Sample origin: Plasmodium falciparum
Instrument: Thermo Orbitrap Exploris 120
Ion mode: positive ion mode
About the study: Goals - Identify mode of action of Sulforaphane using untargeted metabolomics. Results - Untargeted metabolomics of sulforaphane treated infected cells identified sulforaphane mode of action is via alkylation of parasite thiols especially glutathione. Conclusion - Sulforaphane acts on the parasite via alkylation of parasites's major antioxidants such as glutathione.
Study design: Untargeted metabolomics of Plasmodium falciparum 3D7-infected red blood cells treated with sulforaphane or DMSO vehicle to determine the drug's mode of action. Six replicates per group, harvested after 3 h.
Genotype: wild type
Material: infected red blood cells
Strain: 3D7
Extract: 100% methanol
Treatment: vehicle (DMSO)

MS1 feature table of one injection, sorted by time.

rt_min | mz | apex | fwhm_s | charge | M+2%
13.73 | 340.273 | 6.7e5 | 19 | 2 | -
13.73 | 398.325 | 6.3e5 | 51 | - | -
13.73 | 113.071 | 2.2e5 | 36 | - | -
13.75 | 348.257 | 4.7e5 | 43 | - | -
13.75 | 621.384 | 4.4e5 | 30 | - | -
13.75 | 198.149 | 2.8e5 | 52 | - | -
13.78 | 405.200 | 2.4e5 | 34 | - | -
13.78 | 473.340 | 2.3e5 | 20 | - | -
13.79 | 75.502 | 2.2e6 | 4 | - | -
13.79 | 227.169 | 3.3e5 | 29 | - | -
13.81 | 310.877 | 3.8e5 | 18 | - | -
13.81 | 453.370 | 3.2e5 | 70 | - | -
13.81 | 779.701 | 2.5e5 | 6 | - | -
13.83 | 227.677 | 8.9e5 | 54 | - | -
13.83 | 402.268 | 8.3e5 | 69 | - | -
13.83 | 209.165 | 6.1e5 | 51 | - | -
13.83 | 679.550 | 4.0e5 | 52 | 1 | -
13.83 | 398.827 | 3.4e5 | 31 | - | -
13.83 | 376.849 | 3.1e5 | 13 | - | -
13.83 | 566.428 | 2.5e5 | 38 | - | -
13.83 | 299.220 | 2.5e5 | 45 | - | -
13.83 | 213.178 | 2.2e5 | 51 | - | -
13.84 | 341.764 | 1.8e6 | 46 | - | -
13.84 | 89.071 | 1.5e6 | 28 | - | -
13.84 | 395.215 | 1.2e6 | 49 | 1 | -
13.84 | 340.274 | 9.3e5 | 11 | 2 | -
13.84 | 102.128 | 4.2e5 | 28 | - | -
13.84 | 307.212 | 3.8e5 | 16 | - | -
13.84 | 340.239 | 3.0e5 | 21 | - | -
13.84 | 114.066 | 2.4e5 | 52 | - | -
13.84 | 343.307 | 2.3e5 | 16 | - | -
13.84 | 176.128 | 2.3e5 | 52 | - | -
13.86 | 682.521 | 8.7e5 | 67 | - | -
13.86 | 462.851 | 4.4e5 | 38 | - | -
13.86 | 186.912 | 3.0e5 | 21 | - | -
13.86 | 779.882 | 2.9e5 | 13 | - | -
13.86 | 180.105 | 2.8e5 | 59 | - | -
13.87 | 778.427 | 3.9e5 | 6 | - | -
13.87 | 778.153 | 3.0e5 | 8 | - | -
13.87 | 316.260 | 2.4e5 | 42 | - | -
